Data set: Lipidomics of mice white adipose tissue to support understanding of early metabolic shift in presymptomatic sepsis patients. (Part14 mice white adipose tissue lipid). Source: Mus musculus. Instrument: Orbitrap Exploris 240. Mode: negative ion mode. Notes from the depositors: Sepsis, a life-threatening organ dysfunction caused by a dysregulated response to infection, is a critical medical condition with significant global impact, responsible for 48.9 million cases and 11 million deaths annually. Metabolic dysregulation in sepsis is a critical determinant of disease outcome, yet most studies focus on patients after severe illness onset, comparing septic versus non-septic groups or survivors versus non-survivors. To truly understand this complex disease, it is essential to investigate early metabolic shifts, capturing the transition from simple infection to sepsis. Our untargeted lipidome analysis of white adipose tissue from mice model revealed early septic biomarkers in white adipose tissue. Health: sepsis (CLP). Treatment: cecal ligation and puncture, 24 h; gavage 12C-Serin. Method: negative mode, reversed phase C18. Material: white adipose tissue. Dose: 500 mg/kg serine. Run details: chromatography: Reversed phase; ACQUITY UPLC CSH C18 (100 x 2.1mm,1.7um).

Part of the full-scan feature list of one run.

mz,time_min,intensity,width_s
339.200,2.20,1.3e6,5
297.153,2.20,1.1e6,5
474.192,2.20,9.3e5,5
719.564,2.20,8.2e5,3
253.217,2.21,1.1e6,5
567.088,2.25,8.7e6,4
454.134,2.25,3.6e6,5
521.082,2.25,2.7e6,4
303.233,2.25,1.7e6,5
490.179,2.25,1.2e6,12
299.026,2.26,9.5e5,5
490.111,2.26,8.2e5,5
492.108,2.26,7.6e5,6
671.099,2.29,3.2e6,5
447.064,2.31,3.0e6,4
480.150,2.32,5.1e6,5
471.254,2.32,1.7e6,5
719.564,2.32,1.6e6,3
516.127,2.33,2.7e6,5
520.121,2.33,7.7e5,5
497.093,2.36,6.8e6,3
596.009,2.36,4.9e6,2
577.084,2.36,4.4e6,3
606.038,2.36,4.4e6,3
575.109,2.36,2.8e6,3
598.007,2.36,2.7e6,3
923.238,2.36,1.6e6,3
461.116,2.38,2.1e8,3
507.121,2.38,1.0e8,3
465.110,2.38,5.7e6,3
202.079,2.38,5.5e6,4
389.076,2.38,1.8e6,7
203.087,2.38,1.8e6,4
417.071,2.38,1.2e6,3
444.068,2.39,1.2e6,7
491.190,2.40,1.4e6,5
279.233,2.41,1.3e7,5
325.184,2.41,1.1e7,5
311.169,2.41,1.0e7,5
470.161,2.41,7.2e6,5
339.200,2.41,6.4e6,5
206.973,2.41,6.3e6,6
704.395,2.41,5.8e6,5
441.207,2.41,5.2e6,5
297.153,2.41,5.1e6,5
675.442,2.41,4.3e6,5
421.226,2.41,3.0e6,6
642.395,2.41,2.6e6,5
484.213,2.41,2.1e6,5
265.148,2.41,1.9e6,5
277.184,2.41,1.6e6,5
235.926,2.41,1.6e6,5
249.978,2.41,1.6e6,5
291.200,2.41,1.5e6,5
725.423,2.41,1.3e6,5
293.179,2.41,1.1e6,5
647.447,2.41,1.1e6,5
309.174,2.41,1.0e6,5
538.148,2.41,9.7e5,5
305.216,2.41,8.7e5,5
231.932,2.41,8.6e5,4
221.025,2.41,7.9e5,5
938.629,2.42,2.2e6,4
413.212,2.42,2.0e6,5
909.676,2.42,1.9e6,5
379.158,2.42,1.3e6,6
718.447,2.42,8.3e5,4
440.074,2.43,4.1e6,7
567.088,2.43,9.9e5,5
959.657,2.43,7.7e5,4
671.099,2.44,3.4e6,4
450.103,2.44,3.4e6,7
460.132,2.44,2.0e6,7
717.105,2.44,2.0e6,4
464.154,2.44,1.2e6,6
694.367,2.44,1.1e6,6
474.184,2.44,8.7e5,6
684.338,2.44,8.1e5,7
466.090,2.69,9.6e5,5
671.099,2.70,1.6e6,3
584.153,2.75,1.6e6,5
202.079,2.93,2.3e6,5
313.078,2.94,2.2e7,5
725.122,2.94,1.7e7,6
655.159,2.94,9.9e6,5
744.047,2.94,8.7e6,6
239.060,2.94,3.8e6,5
223.028,2.94,2.0e6,5
297.047,2.94,1.8e6,5
387.097,2.94,1.6e6,4
681.156,2.94,1.0e6,4
754.076,2.95,4.3e6,6
645.130,2.95,2.7e6,5
1272.225,2.95,2.7e6,5
1308.202,2.95,1.5e6,5
1289.277,2.95,9.0e5,5
1290.278,2.97,1.2e6,5
771.992,2.97,1.1e6,6
734.018,2.98,6.7e6,6
738.013,2.98,2.9e6,6
